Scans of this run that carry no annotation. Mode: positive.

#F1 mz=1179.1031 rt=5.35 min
840.454 999
526.254 661
491.246 590
395.217 503
323.161 455
673.318 438
296.153 419
410.192 395
201.117 381
841.460 375

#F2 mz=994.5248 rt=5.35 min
859.429 999
183.144 764
859.766 690
859.092 607
395.217 580
573.815 538
296.154 479
860.097 473
211.138 471
120.078 468

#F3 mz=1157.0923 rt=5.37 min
640.347 999
526.256 407
323.161 397
491.249 376
395.218 340
641.351 304
673.318 286
392.182 267
296.150 247
840.460 233

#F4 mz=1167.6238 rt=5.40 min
489.225 999
1071.524 846
583.310 532
340.156 443
227.095 399
300.183 383
541.283 380
840.965 366
1072.526 353
463.239 312

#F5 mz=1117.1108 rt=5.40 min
489.225 999
183.142 754
859.098 747
859.434 696
859.761 686
323.163 677
583.307 662
929.813 648
231.163 620
395.221 613

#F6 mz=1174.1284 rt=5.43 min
489.224 999
1071.523 634
726.879 416
727.380 396
583.309 381
1072.528 359
340.178 309
227.097 294
490.227 271
727.876 258

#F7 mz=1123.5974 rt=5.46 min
489.224 999
583.307 719
340.178 345
227.097 331
584.312 295
1071.523 264
541.282 257
490.227 255
455.249 233
943.996 206

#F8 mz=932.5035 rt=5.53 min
136.072 999
183.144 945
211.138 693
231.165 688
120.078 680
197.123 562
169.130 552
86.095 537
673.324 497
395.220 437

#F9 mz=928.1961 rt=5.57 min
183.143 999
120.078 897
323.161 751
169.128 739
136.072 737
673.319 724
231.164 655
737.415 575
86.095 569
737.918 565

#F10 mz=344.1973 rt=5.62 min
242.132 999
298.193 725
172.056 648
228.116 533
186.072 426
168.061 222
142.082 155
144.061 153
243.136 141
196.129 99

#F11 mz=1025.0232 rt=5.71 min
300.184 999
489.224 757
201.118 688
227.096 536
583.309 508
340.170 360
463.245 327
490.228 286
173.124 285
226.114 282

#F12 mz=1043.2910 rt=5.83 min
411.214 999
583.311 689
489.227 534
383.219 420
574.276 399
412.214 254
227.097 225
613.325 213
584.314 205
340.173 201

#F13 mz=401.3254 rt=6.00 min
383.318 999
84.079 920
130.084 621
147.108 430
384.320 182
320.285 140
129.098 113
281.148 83
148.110 75
121.098 68

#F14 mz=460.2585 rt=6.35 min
119.083 999
135.077 447
107.084 156
136.081 96
133.062 54
147.064 51
415.201 46
120.085 43
129.052 38
91.054 34

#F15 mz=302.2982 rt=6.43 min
302.300 999
284.289 143
106.086 49
258.273 49
88.076 46
285.290 42

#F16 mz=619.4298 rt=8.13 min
619.430 999
539.999 697
558.008 255
477.980 245
393.962 151
475.984 126
455.981 125
413.970 98
415.966 80
331.950 67

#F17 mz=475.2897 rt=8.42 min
307.104 999
363.167 889
251.043 823
364.169 192
308.109 164
252.046 112
419.226 97
269.047 30
420.227 29
381.176 23

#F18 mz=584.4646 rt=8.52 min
133.085 999
371.222 610
89.061 498
177.110 418
558.018 176
134.086 161
283.170 156

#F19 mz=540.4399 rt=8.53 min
133.085 999
327.198 915
89.059 522
177.106 364
239.149 192
283.170 126

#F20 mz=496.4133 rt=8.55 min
133.085 999
283.172 574
89.058 548
494.559 383
195.118 236
177.105 223

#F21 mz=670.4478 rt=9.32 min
670.450 999
667.398 68
668.404 58
622.020 52

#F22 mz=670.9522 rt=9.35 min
670.949 999
669.413 70
667.399 67

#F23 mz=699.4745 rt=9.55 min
699.473 999
184.071 88
447.292 43

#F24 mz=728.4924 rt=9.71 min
728.491 999
184.071 169
339.287 118
233.170 46
307.296 43
589.550 41

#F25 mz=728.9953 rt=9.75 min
728.994 999
184.072 93
727.483 91
339.287 85
331.212 45
447.298 37

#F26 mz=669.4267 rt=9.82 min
669.425 999
667.401 155
646.426 73
647.417 42
622.019 39
646.918 33

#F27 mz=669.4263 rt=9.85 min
669.424 999
667.400 155
646.427 115
646.922 115
575.494 62
533.316 43
417.233 42

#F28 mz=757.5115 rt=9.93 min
184.072 999
757.512 711
755.452 54
185.075 30

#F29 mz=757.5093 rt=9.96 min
757.513 999
184.072 863
185.074 49
755.445 44
117.088 29
389.248 19
563.366 19
157.100 18

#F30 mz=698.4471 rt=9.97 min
698.443 999
675.443 60
676.441 42
675.948 36

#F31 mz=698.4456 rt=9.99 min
698.447 999
675.446 78
675.954 48
676.443 29
311.289 23

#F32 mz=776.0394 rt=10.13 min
184.072 999
447.286 203
389.251 162
505.327 160
186.124 123
621.413 120
175.130 115
563.380 113
737.492 111
117.091 107

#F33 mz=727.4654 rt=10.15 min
727.466 999
339.291 68
184.074 51
704.468 47
704.981 35
87.044 28
649.411 27
705.973 25
725.438 25
705.470 23

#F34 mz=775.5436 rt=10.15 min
184.072 999
447.292 289
389.251 232
505.329 206
563.371 154
175.132 143
737.498 137
117.090 133
772.611 91
679.460 85

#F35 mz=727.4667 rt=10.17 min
727.465 999
704.464 67
339.283 66
704.962 61
705.460 59
475.292 36
184.073 35
87.045 31
417.234 26
650.397 25

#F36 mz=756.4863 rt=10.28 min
756.488 999
184.072 746
733.476 69
185.075 39
87.045 35
591.366 29
733.988 27
475.289 22
734.989 21

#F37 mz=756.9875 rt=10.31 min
756.988 999
184.072 614
755.444 94
733.978 34
475.283 33
185.080 32
733.502 31
87.044 31
754.020 23
649.410 17

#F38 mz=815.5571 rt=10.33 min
815.554 999
184.072 278
185.075 43
812.593 30
117.092 22
737.488 21
629.547 21
564.377 21
175.128 18
505.328 18

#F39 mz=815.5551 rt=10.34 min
815.556 999
184.072 244
337.103 35
563.370 25
447.292 20
185.074 19
389.249 18
679.457 17
505.329 17
737.485 17

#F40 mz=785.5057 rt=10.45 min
184.072 999
785.510 196
185.076 45

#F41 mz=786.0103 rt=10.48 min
184.072 999
786.011 299
185.074 38

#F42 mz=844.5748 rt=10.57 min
844.575 999
563.372 27
447.294 26
186.122 23
117.091 18
389.246 16
621.409 15
233.173 15
157.101 14
564.380 14

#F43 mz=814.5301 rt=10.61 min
814.528 999
184.073 183
146.979 74
791.532 36
475.287 35
87.044 28
811.599 28
751.537 27
812.588 25
628.536 25

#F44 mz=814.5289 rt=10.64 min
814.528 999
184.071 135
811.599 41
475.281 33
812.595 31
200.119 29
649.420 26
792.028 23
417.240 23
157.120 21

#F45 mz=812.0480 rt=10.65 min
184.073 999
146.980 311
475.286 256
627.526 254
533.331 225
591.358 190
765.484 190
605.550 186
117.089 174
751.527 162

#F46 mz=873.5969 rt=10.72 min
873.597 999
117.091 28
563.368 26
505.335 26
680.460 24
679.459 24
871.617 22
621.415 20

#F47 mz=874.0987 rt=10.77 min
874.099 999
872.585 96
563.379 33
186.124 21
621.414 20
679.456 19
117.090 19
737.503 19
505.335 18
622.418 16

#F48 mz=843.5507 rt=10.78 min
843.551 999
591.368 34
707.444 31
157.120 26
475.296 23
821.032 22
649.410 21
87.045 21
417.244 21
823.534 19

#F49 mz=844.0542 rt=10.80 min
844.052 999
417.245 38
475.284 38
533.326 33
649.409 31
591.362 30
707.454 29
200.122 22
823.533 21
821.061 17

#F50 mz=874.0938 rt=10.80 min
874.098 999
872.591 83
621.409 46
186.121 43
389.248 32
843.554 30
563.368 30
505.330 24
117.093 21
175.131 20

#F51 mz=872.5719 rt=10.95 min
872.571 999
591.369 35
417.244 32
649.399 31
533.327 30
475.285 28
707.444 23
765.503 22
287.180 21
849.572 18

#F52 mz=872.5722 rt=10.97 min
872.570 999
417.249 41
533.323 34
765.480 32
649.414 29
475.280 28
591.367 27
870.091 25
870.600 21
200.119 21

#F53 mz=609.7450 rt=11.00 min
609.743 999
505.325 48
409.263 32
496.327 26
607.411 22
607.517 22
447.295 22
563.388 21

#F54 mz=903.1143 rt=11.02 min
903.120 999
901.594 72
621.417 28
447.288 24
117.088 23
564.377 22
795.534 21
175.131 20
186.126 18
737.523 18

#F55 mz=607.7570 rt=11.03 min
605.425 999
505.330 928
371.236 818
389.254 818
174.073 767

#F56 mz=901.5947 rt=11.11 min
901.594 999
765.493 43
899.110 40
87.044 38
475.282 37
707.450 36
533.333 33
200.119 32
649.407 29
708.457 29

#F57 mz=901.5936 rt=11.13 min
901.591 999
823.539 41
649.410 41
417.241 34
899.119 33
707.453 32
533.329 30
475.284 26
591.376 24
899.618 22

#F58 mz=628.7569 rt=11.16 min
628.757 999
569.314 37

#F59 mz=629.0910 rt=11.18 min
629.092 999
447.294 55
438.281 50
117.091 37
380.245 35
563.366 28
496.325 25
409.770 23

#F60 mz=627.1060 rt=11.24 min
624.028 999
624.374 398
625.310 191
467.301 168
438.286 160
505.335 158
447.296 156
542.014 146
563.372 131
389.247 130

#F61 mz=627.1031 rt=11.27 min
624.033 999
624.375 391
625.309 235
625.032 183
447.292 175
563.374 165
389.251 143
186.123 122
621.409 119
623.374 119

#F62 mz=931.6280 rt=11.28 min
931.630 999
87.045 51
649.415 41
765.498 31
203.126 26
929.127 26
928.624 25
679.463 25
621.417 23
533.337 22

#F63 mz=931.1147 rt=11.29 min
931.113 999
533.332 53
157.119 43
591.370 32
649.416 32
765.498 32
99.080 29
621.415 28
823.533 26
117.090 25

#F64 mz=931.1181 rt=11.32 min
931.114 999
591.369 31
533.327 30
765.495 29
928.638 28
417.245 24
475.285 23
649.415 22
99.079 21
929.150 20

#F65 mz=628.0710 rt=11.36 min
628.073 999
625.028 140
625.399 112
625.502 80
115.074 65
612.732 64

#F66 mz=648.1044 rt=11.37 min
648.106 999
380.241 47

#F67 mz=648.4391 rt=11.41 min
648.437 999
467.303 39
621.416 39
380.746 32

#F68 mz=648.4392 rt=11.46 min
648.437 999
621.421 18
409.269 15
447.287 15
505.318 15
632.430 12
389.238 11
452.286 11
467.299 11
429.280 11

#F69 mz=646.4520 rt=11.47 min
438.291 999
447.290 782
632.093 777
632.415 755
380.244 733
563.371 652
467.303 576
475.289 538
409.268 510
505.330 494

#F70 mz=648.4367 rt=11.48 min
648.437 999
447.296 23
632.084 22
389.249 21
621.411 21
632.415 20
438.287 18
409.268 16
467.305 15
117.093 13

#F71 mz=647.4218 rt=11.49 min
647.421 999
632.766 58
371.247 53
409.272 51
117.090 48
175.135 47
621.426 46
591.380 46
632.419 46
632.075 44

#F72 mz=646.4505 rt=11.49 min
438.283 999
505.334 899
632.423 882
632.084 871
380.240 759
496.326 759
389.245 714
447.285 709
186.124 614
438.784 541

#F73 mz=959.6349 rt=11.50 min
959.635 999
707.439 55
957.153 41
533.335 32
957.657 29
258.160 26
649.405 22
737.518 22
591.366 22
417.234 21

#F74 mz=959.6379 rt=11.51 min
959.636 999
957.148 41
707.445 40
475.283 38
200.122 34
157.126 30
533.330 27
957.637 27
417.245 25
591.369 25

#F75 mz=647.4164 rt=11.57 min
647.422 999
632.415 68
467.306 66
505.335 54
621.412 51
632.071 47

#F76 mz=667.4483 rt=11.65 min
667.446 999
505.340 30

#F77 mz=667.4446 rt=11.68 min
667.447 999
467.298 27
409.267 26
475.288 24
331.206 23
651.417 23
389.247 21

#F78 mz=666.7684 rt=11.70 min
666.767 999
651.427 57
651.763 55
409.268 39
510.561 37
452.278 36
371.239 34
87.044 32
117.093 31
389.248 29

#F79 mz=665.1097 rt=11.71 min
651.765 999
438.287 850
652.095 602
652.437 534
475.287 484
651.431 480
135.003 458
467.308 446
621.415 416
409.270 408

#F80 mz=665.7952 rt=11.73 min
651.761 999
651.435 810
467.312 328
533.334 290
438.286 287
389.252 284
439.293 275
496.335 275
505.331 275
652.097 257

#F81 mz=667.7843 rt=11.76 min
667.783 999
651.429 49
409.267 29
651.755 28
496.322 22
438.283 20
447.294 17
563.369 16
525.356 16
351.230 13

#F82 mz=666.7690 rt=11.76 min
666.768 999
651.764 70
651.435 49
652.104 47
510.326 42
591.375 40
135.003 39
423.266 37
510.558 34
429.292 31

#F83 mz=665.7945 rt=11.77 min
651.764 999
417.242 666
505.347 626
563.380 616
651.431 611
175.131 597
389.244 597
438.289 591
447.289 552
371.234 452

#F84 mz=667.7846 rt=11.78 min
667.785 999
447.293 15
438.280 15
651.771 14
651.436 14
176.063 13
409.765 13
652.096 13
380.244 12
496.824 12

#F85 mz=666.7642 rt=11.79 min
666.764 999
447.295 95
651.761 82
651.434 74
621.418 59
467.307 56
510.566 53
351.222 52
409.267 52
389.250 47

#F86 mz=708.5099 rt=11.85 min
551.325 999
607.386 986
663.450 774
495.262 609
664.454 450
608.391 442
552.330 435
496.273 169
439.200 149
665.446 104

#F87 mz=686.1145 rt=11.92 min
686.117 999
671.114 111
670.775 60
452.284 43
475.284 43
135.003 37
417.245 36
423.262 34
683.358 33
186.117 29

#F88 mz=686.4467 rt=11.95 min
686.448 999
670.778 52
671.115 38
683.441 34
417.247 29
481.303 27
438.290 20
423.272 20
667.456 20
649.415 19

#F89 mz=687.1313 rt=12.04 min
687.132 999
685.433 120
559.515 43
670.776 34
563.375 21
496.323 20
671.123 20
438.282 20
468.313 18
467.314 17

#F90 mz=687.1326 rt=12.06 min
687.134 999
685.432 140
467.309 36
679.453 21
409.262 20
117.092 18
671.445 18
505.335 15
559.519 12

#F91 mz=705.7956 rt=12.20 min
705.798 999
687.126 47
690.803 41
690.122 39
686.790 39
452.286 37

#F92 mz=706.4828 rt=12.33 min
706.481 999
687.128 26
467.317 25
438.292 24
525.341 22

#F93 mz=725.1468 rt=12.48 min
725.145 999
685.429 150
706.494 112
706.144 91
706.824 75
709.815 71
686.451 65
721.483 62
481.811 60
539.349 58

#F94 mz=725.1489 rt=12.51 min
725.144 999
685.431 180
710.150 126
709.464 121
706.483 113
686.438 97
706.815 76
706.151 55

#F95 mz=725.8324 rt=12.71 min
725.827 999
685.444 106
447.290 44
135.000 39
409.265 38
686.443 38
722.485 34

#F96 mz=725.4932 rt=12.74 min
725.494 999
685.440 91
686.451 56
438.287 40

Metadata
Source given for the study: food metagenome
Instrument: maXis
Sample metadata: method: C18 reverse phase, positive ESI, maXis Impact HD; material: food; extract: ethanol-water
Project: GFOP - Food - Plate1-26;28
Repository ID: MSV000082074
